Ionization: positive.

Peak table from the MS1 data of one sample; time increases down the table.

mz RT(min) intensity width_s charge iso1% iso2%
665.258 6.16 4.8e3 3 1 36 -
526.299 6.16 4.1e3 3 2 49 -
478.327 6.17 2.5e4 3 1 25 -
276.654 6.17 2.3e4 3 2 26 -
459.247 6.17 2.2e4 3 1 20 -
336.219 6.17 2.1e4 3 1 18 -
280.170 6.17 1.4e4 3 1 22 -
564.311 6.17 1.2e4 3 1 33 27
507.324 6.17 9.1e3 2 2 65 -
295.192 6.17 8.5e3 3 1 17 -
497.972 6.17 7.6e3 2 - - -
318.119 6.17 6.0e3 3 - - -
269.643 6.17 5.9e3 3 - - -
618.247 6.17 4.8e3 3 - - -
549.307 6.17 4.0e3 3 2 79 -
763.479 6.17 3.8e3 2 - - -
619.264 6.17 3.8e3 3 - - -
991.667 6.17 3.4e3 2 1 53 -
576.280 6.17 3.4e3 3 - - -
595.260 6.17 3.4e3 3 1 31 -
268.660 6.17 2.4e4 4 2 28 -
301.635 6.17 1.4e4 3 2 44 -
586.307 6.17 7.1e3 3 1 33 -
318.621 6.17 6.9e3 3 - - -
259.658 6.17 6.9e3 3 2 40 -
502.343 6.17 5.7e3 3 1 34 68
557.798 6.17 5.6e3 3 2 66 -
354.230 6.17 4.7e3 3 - - -
493.790 6.17 4.6e3 3 - - -
374.187 6.17 4.4e3 3 2 43 -
648.275 6.17 3.6e3 3 1 38 -
340.321 6.18 1.4e4 3 - - -
341.310 6.19 4.5e3 3 - - -
664.468 6.20 3.5e3 2 - - -
115.963 6.21 5.5e3 107 - - -
272.933 6.22 5.5e3 7 - - -
337.273 6.22 5.4e3 3 1 22 -
91.505 6.22 4.8e3 54 - - -
140.999 6.22 9.3e3 17 - - -
399.769 6.23 4.7e3 37 1 22 -
332.333 6.23 4.7e3 4 1 28 -
231.907 6.23 3.6e3 5 - - -
412.341 6.23 3.4e3 4 - - -
81.521 6.23 2.1e4 115 - - -
90.507 6.23 1.2e4 53 - - -
61.008 6.23 6.5e3 117 - - -
239.962 6.23 6.1e3 3 - - -
125.083 6.23 3.9e3 6 - - -
124.086 6.24 2.8e4 73 - - -
303.231 6.24 1.5e4 3 1 19 -
239.969 6.24 6.2e3 4 - - -
271.633 6.24 6.0e3 2 2 29 -
225.911 6.24 4.2e3 68 - - -
184.984 6.24 3.5e3 53 - - -
301.076 6.24 3.5e3 25 - - -
217.104 6.24 3.4e3 4 - - -
499.213 6.24 6.3e3 3 - - -
526.287 6.24 5.1e3 2 - - -
99.513 6.24 4.4e3 53 - - -
796.538 6.25 1.3e4 3 1 43 12
371.264 6.25 6.4e3 27 2 46 -
481.202 6.25 4.0e3 3 - - -
398.326 6.25 3.8e3 4 1 24 -
630.306 6.26 1.3e4 3 1 32 7
334.630 6.26 7.6e3 3 2 38 -
285.169 6.26 4.5e3 2 - - -
647.296 6.26 4.4e3 2 1 29 -
326.642 6.26 3.8e3 2 - - -
546.593 6.26 1.8e4 2 - - -
757.470 6.26 1.2e4 4 - - -
255.631 6.27 1.9e4 3 - - -
336.310 6.27 1.8e4 2 - - -
329.209 6.27 7.9e3 2 - - -
375.204 6.27 6.3e3 3 - - -
509.261 6.27 5.0e3 1 - - -
316.230 6.27 4.1e3 3 - - -
363.288 6.27 3.9e3 5 - - -
538.249 6.27 1.2e4 2 - - -
490.222 6.27 1.2e4 2 - - -
151.096 6.27 1.1e4 2 - - -
782.565 6.27 5.7e3 2 1 40 29
380.336 6.27 5.7e3 2 - - -
584.312 6.27 5.5e3 2 1 27 -
555.234 6.27 5.5e3 2 - - -
365.132 6.27 4.9e3 2 - - -
510.214 6.27 4.7e3 2 - - -
165.105 6.27 4.5e3 2 - - -
560.224 6.27 4.2e3 2 - - -
492.745 6.27 4.1e3 2 - - -
661.264 6.27 3.8e3 2 - - -
691.463 6.27 3.8e3 3 - - -
539.260 6.27 3.6e3 2 - - -
467.209 6.27 3.5e3 2 - - -
653.313 6.27 3.4e3 2 - - -
473.267 6.28 2.1e4 2 2 41 -
454.679 6.28 1.7e4 2 - - -
603.297 6.28 1.7e4 1 - - -
390.337 6.28 9.8e3 2 1 27 -
282.277 6.28 9.2e3 3 - - -
945.520 6.28 8.4e3 2 1 42 -
433.232 6.28 7.6e3 2 - - -
605.307 6.28 6.9e3 2 - - -
472.214 6.28 6.5e3 4 - - -
513.262 6.28 1.7e4 2 2 43 -
540.319 6.28 1.4e4 2 2 50 -
505.275 6.28 6.5e3 2 2 53 -
739.904 6.28 4.3e3 2 2 66 -
618.246 6.28 3.8e3 2 - - -
486.301 6.29 2.0e4 2 2 63 -
993.119 6.29 8.0e3 2 - - -
472.769 6.29 7.7e3 2 - - -
302.138 6.29 6.4e3 3 - - -
647.435 6.29 6.2e3 5 1 35 -
463.762 6.29 5.6e3 3 2 47 -
506.278 6.29 4.1e3 3 - - -
431.185 6.29 3.8e3 4 - - -
664.246 6.29 3.4e3 3 - - -
752.943 6.29 9.0e3 2 - - -
493.791 6.29 6.7e3 6 - - -
787.984 6.29 6.0e3 2 2 74 -
760.931 6.29 4.5e3 2 2 76 -
565.782 6.30 1.1e4 5 - - -
971.594 6.30 8.4e3 3 1 53 17
564.774 6.30 5.8e3 4 - - -
990.122 6.30 5.7e3 2 - - -
296.055 6.30 5.4e3 5 - - -
543.775 6.30 4.7e3 4 - - -
136.931 6.30 4.7e3 5 - - -
981.624 6.30 4.6e3 2 2 103 -
837.841 6.30 4.3e3 2 3 126 -
792.433 6.30 4.3e3 3 2 88 -
143.953 6.30 4.0e3 4 - - -
729.418 6.30 3.7e3 3 - - -
269.160 6.31 1.8e4 4 - - -
177.957 6.31 1.6e4 6 - - -
503.278 6.31 1.5e4 2 - - -
482.735 6.31 1.2e4 3 2 46 -
926.516 6.31 1.0e4 3 1 42 -
502.345 6.31 8.4e3 2 - - -
291.618 6.31 7.8e3 4 2 26 -
685.391 6.31 7.6e3 3 1 31 -
270.144 6.31 6.4e3 4 - - -
148.532 6.31 6.3e3 5 - - -
260.658 6.31 6.2e3 2 - - -
681.420 6.31 5.9e3 3 3 142 -
516.644 6.31 4.9e3 3 3 79 -
200.974 6.31 4.6e3 5 - - -
295.644 6.31 3.8e3 4 - - -
552.262 6.31 3.4e3 5 - - -
525.300 6.31 2.6e4 3 2 38 -
517.312 6.31 2.6e4 3 - - -
992.111 6.31 2.5e4 2 - - -
269.647 6.31 2.5e4 3 - - -
771.965 6.31 2.4e4 3 2 74 -
992.398 6.31 2.1e4 2 - - -
258.643 6.31 2.0e4 4 - - -
522.796 6.31 1.7e4 3 1 27 -
521.637 6.31 1.5e4 3 3 61 -
351.202 6.31 1.5e4 4 3 64 -
500.985 6.31 1.4e4 3 - - -
478.550 6.31 1.1e4 2 - - -
507.552 6.31 1.1e4 2 - - -
796.974 6.31 9.6e3 4 - - -
997.675 6.31 8.7e3 3 - - -
730.408 6.31 8.5e3 3 2 73 -
595.260 6.31 7.8e3 5 1 27 -
517.813 6.31 7.4e3 3 - - -
565.316 6.31 6.3e3 4 - - -
763.619 6.31 5.3e3 2 - - -
314.029 6.31 5.3e3 4 - - -
872.853 6.31 4.0e3 2 3 133 -
361.516 6.31 3.8e3 3 3 91 -
518.732 6.32 2.1e4 5 - - -
516.047 6.32 1.7e4 3 - - -
485.778 6.32 1.3e4 3 - - -
374.188 6.32 1.2e4 5 2 44 -
277.669 6.32 1.0e4 4 - - -
268.318 6.32 9.3e3 4 - - -
730.400 6.32 7.9e3 3 2 79 -
641.363 6.32 7.0e3 3 1 39 -
159.947 6.32 7.0e3 4 - - -
336.220 6.32 6.8e3 4 - - -
298.144 6.32 6.2e3 4 2 43 -
140.543 6.32 5.9e3 4 - - -
603.410 6.32 5.4e3 6 - - -
268.824 6.32 5.1e3 4 - - -
275.634 6.32 5.0e3 4 - - -
791.945 6.32 4.3e3 4 - - -
362.518 6.32 4.0e3 4 3 64 -
790.939 6.32 3.6e3 3 2 71 -
774.954 6.32 3.4e3 3 - - -
366.336 6.32 2.7e4 4 1 26 -
297.147 6.32 1.4e4 3 2 34 -
805.463 6.32 1.1e4 5 2 88 -
277.665 6.32 1.0e4 3 1 20 -
342.336 6.32 1.0e4 4 1 23 -
275.134 6.32 4.3e3 5 - - -
357.859 6.32 3.7e3 3 - - -
289.177 6.33 2.2e4 5 2 41 -
534.790 6.33 1.1e4 4 1 35 -
543.274 6.33 8.3e3 4 - - -
557.289 6.33 7.9e3 5 - - -
444.367 6.33 2.4e4 2 - - -
277.154 6.33 2.2e4 6 - - -
326.109 6.33 3.8e3 6 - - -
783.957 6.33 3.8e3 4 - - -
998.675 6.33 3.6e3 3 - - -
765.978 6.34 2.8e4 5 2 94 -
564.314 6.34 2.1e4 5 - - -
557.797 6.34 1.3e4 5 2 46 -
797.473 6.34 1.2e4 4 2 73 -
598.276 6.34 1.0e4 6 - - -
768.003 6.34 7.5e3 3 2 92 -
278.170 6.34 4.0e3 3 2 51 -
784.963 6.34 3.8e3 3 2 71 -
240.099 6.34 1.3e4 4 - - -
788.985 6.34 9.0e3 4 2 98 -
570.353 6.34 7.9e3 3 1 31 -
602.272 6.34 6.5e3 6 - - -
520.834 6.34 5.6e3 3 - - -
810.485 6.34 4.8e3 2 2 76 -
301.634 6.35 1.6e4 6 2 40 -
559.383 6.35 9.6e3 4 - - -
318.613 6.35 8.7e3 5 - - -
318.118 6.35 8.2e3 6 - - -
778.985 6.35 7.2e3 2 2 100 -
365.200 6.35 7.0e3 2 3 59 -
504.344 6.35 5.6e3 3 - - -
818.471 6.35 3.8e3 2 2 66 -
664.240 6.35 3.7e3 3 - - -
541.327 6.35 3.5e3 2 2 69 -
272.666 6.35 1.1e4 3 1 29 -
318.619 6.35 8.1e3 3 - - -
586.305 6.35 6.0e3 6 1 26 -
539.308 6.35 5.1e3 2 2 69 -
299.170 6.35 4.1e3 3 - - -
606.307 6.36 1.7e4 3 - - -
603.297 6.36 1.6e4 3 1 23 -
521.789 6.36 6.4e3 3 - - -
618.253 6.36 4.5e3 3 - - -
424.341 6.36 4.4e3 3 1 29 -
619.264 6.36 3.9e3 3 - - -
399.251 6.36 1.6e4 3 - - -
532.621 6.36 4.1e3 2 - - -
665.258 6.36 4.0e3 7 1 37 -
255.144 6.36 3.6e3 3 - - -
629.317 6.36 3.4e3 3 - - -
471.330 6.37 2.6e4 3 - - -
509.286 6.37 6.2e3 4 - - -
365.137 6.37 5.5e3 4 - - -
553.311 6.37 4.9e3 3 - - -
560.411 6.37 4.7e3 4 1 31 -
488.583 6.37 4.6e3 2 - - -
473.264 6.37 1.9e4 3 1 24 -
337.274 6.37 1.6e4 4 1 21 -
531.266 6.37 9.7e3 4 1 28 -
516.385 6.37 8.5e3 2 1 29 -
400.702 6.37 5.6e3 2 - - -
465.259 6.37 5.5e3 4 1 26 -
315.180 6.37 4.5e3 4 - - -
255.140 6.37 4.0e3 3 - - -
274.121 6.37 3.4e3 4 - - -
383.278 6.38 2.6e4 4 - - -
421.233 6.38 2.6e4 3 - - -
332.331 6.38 2.2e4 3 1 23 -
472.359 6.38 1.5e4 3 - - -
422.323 6.38 1.2e4 3 1 23 -
547.234 6.38 9.8e3 4 1 24 -
356.279 6.38 6.0e3 4 1 22 -
61.008 6.38 6.0e3 7 - - -
405.470 6.38 3.9e3 3 - - -
435.292 6.38 1.2e4 6 - - -
123.040 6.38 8.5e3 6 - - -
384.306 6.38 7.1e3 3 1 24 -
363.248 6.38 3.6e3 3 - - -
143.996 6.39 9.7e3 5 - - -
130.967 6.39 7.8e3 7 - - -
232.927 6.39 3.6e3 4 - - -
237.002 6.39 3.4e3 5 - - -
214.918 6.39 2.2e4 5 - - -
84.960 6.39 1.8e4 5 - - -
317.209 6.39 1.3e4 3 - - -
112.978 6.39 6.0e3 6 - - -
491.246 6.39 5.6e3 4 - - -
128.951 6.39 5.5e3 7 - - -
303.231 6.39 5.3e3 4 1 22 -
399.773 6.39 5.3e3 6 - - -
272.933 6.39 4.5e3 4 - - -
185.114 6.39 4.0e3 5 - - -
184.984 6.39 3.4e3 5 - - -
124.086 6.40 2.6e4 6 - - -
97.992 6.40 2.3e4 6 - - -
110.009 6.40 9.1e3 5 1 16 17
255.945 6.40 6.2e3 3 - - -
156.041 6.40 4.9e3 7 2 21 -
239.966 6.40 4.8e3 3 - - -
99.513 6.40 4.6e3 6 - - -
225.911 6.40 4.4e3 5 - - -
158.961 6.40 4.0e3 6 - - -
327.247 6.40 3.7e3 5 - - -
151.035 6.40 3.5e3 5 - - -
198.941 6.40 3.4e3 5 - - -
158.028 6.40 1.8e4 7 - - -
142.977 6.40 1.7e4 5 - - -
435.286 6.40 1.1e4 3 - - -
167.012 6.40 8.8e3 5 - - -
229.139 6.40 3.4e3 5 - - -
128.019 6.41 5.0e3 5 - - -
81.521 6.42 1.9e4 6 - - -
572.371 6.42 6.2e3 3 - - -
279.096 6.43 8.5e3 3 - - -
725.555 6.43 6.8e3 3 1 41 -
568.338 6.43 6.5e3 2 - - -
165.991 6.43 4.9e3 4 - - -
316.229 6.43 4.9e3 3 - - -
301.607 6.43 8.8e3 3 2 32 -
782.564 6.43 8.2e3 3 1 37 28
507.297 6.43 7.4e3 5 2 44 -
581.251 6.43 5.6e3 2 - - -
305.246 6.43 4.5e3 3 - - -
586.238 6.43 4.4e3 3 - - -
645.279 6.43 3.6e3 2 - - -
498.230 6.44 2.2e4 3 - - -
629.315 6.44 2.1e4 2 1 24 -
470.384 6.44 1.7e4 3 - - -
536.228 6.44 1.1e4 3 - - -
268.633 6.44 8.7e3 2 - - -
284.330 6.44 7.3e3 2 - - -
510.353 6.44 6.9e3 4 - - -
252.643 6.44 6.4e3 3 - - -
510.768 6.44 5.0e3 2 2 48 -
538.224 6.44 4.6e3 3 - - -
548.278 6.44 3.4e3 3 - - -
251.642 6.44 2.7e4 3 2 35 -
308.294 6.44 2.4e4 3 1 20 -
457.203 6.44 2.1e4 3 1 19 -
959.605 6.44 1.8e4 2 1 49 -
491.292 6.44 1.3e4 2 2 50 -
481.930 6.44 1.2e4 2 - - -
518.761 6.44 1.1e4 2 - - -
278.607 6.44 8.7e3 2 - - -
981.577 6.44 7.0e3 2 1 61 -
502.518 6.44 5.9e3 2 - - -
475.418 6.44 4.2e3 3 - - -
462.518 6.44 4.0e3 1 - - -
366.171 6.44 3.6e3 3 - - -
539.279 6.45 1.9e4 3 2 44 -
778.927 6.45 1.3e4 2 2 78 -
544.757 6.45 1.1e4 5 - - -
531.290 6.45 1.0e4 3 2 37 -
419.252 6.45 5.0e3 4 - - -
261.626 6.45 3.8e3 3 - - -
265.253 6.45 3.8e3 6 - - -
529.293 6.45 8.0e3 3 2 51 -
508.754 6.45 7.1e3 3 - - -
498.790 6.45 5.3e3 4 - - -
520.538 6.45 5.1e3 2 - - -
791.967 6.46 8.1e3 3 2 82 -
489.778 6.46 5.9e3 3 - - -
498.785 6.46 5.2e3 4 - - -
831.448 6.46 4.3e3 3 2 89 -
799.945 6.46 3.8e3 3 2 72 -
143.953 6.46 3.5e3 3 - - -
486.271 6.46 1.3e4 4 - - -
590.329 6.46 1.3e4 5 - - -
757.921 6.46 8.8e3 3 2 83 -
917.595 6.46 6.6e3 2 - - -
321.210 6.46 6.4e3 6 - - -
368.545 6.46 5.5e3 4 3 77 -
837.000 6.46 5.4e3 5 1 30 -
553.319 6.46 5.3e3 5 2 34 -
368.353 6.46 4.7e3 6 - - -
291.139 6.46 3.8e3 4 - - -
470.790 6.46 3.4e3 3 - - -
184.073 6.47 2.7e4 4 - - -
955.543 6.47 2.4e4 3 1 44 -
526.887 6.47 2.1e4 3 - - -
280.959 6.47 1.8e4 3 - - -
373.872 6.47 1.7e4 3 3 62 -
526.990 6.47 1.7e4 2 - - -
794.011 6.47 1.1e4 3 2 100 -
271.650 6.47 1.0e4 5 2 32 -
240.099 6.47 1.0e4 5 - - -
541.567 6.47 6.6e3 2 - - -
543.326 6.47 6.3e3 3 2 41 -
288.138 6.47 5.9e3 5 - - -
837.006 6.47 5.5e3 2 1 30 -
304.626 6.47 4.5e3 5 - - -
548.811 6.47 4.5e3 3 2 90 -
281.329 6.47 4.3e3 3 - - -
280.081 6.47 4.0e3 1 - - -
978.541 6.47 3.7e3 3 - - -
811.483 6.47 3.6e3 2 2 76 -
939.567 6.47 3.6e3 3 1 60 -
140.543 6.47 3.5e3 4 - - -
550.315 6.47 1.6e4 3 2 46 -
528.361 6.47 1.6e4 5 - - -
282.652 6.47 1.4e4 4 2 33 -
770.960 6.47 1.2e4 3 2 86 -
518.774 6.47 1.0e4 4 - - -
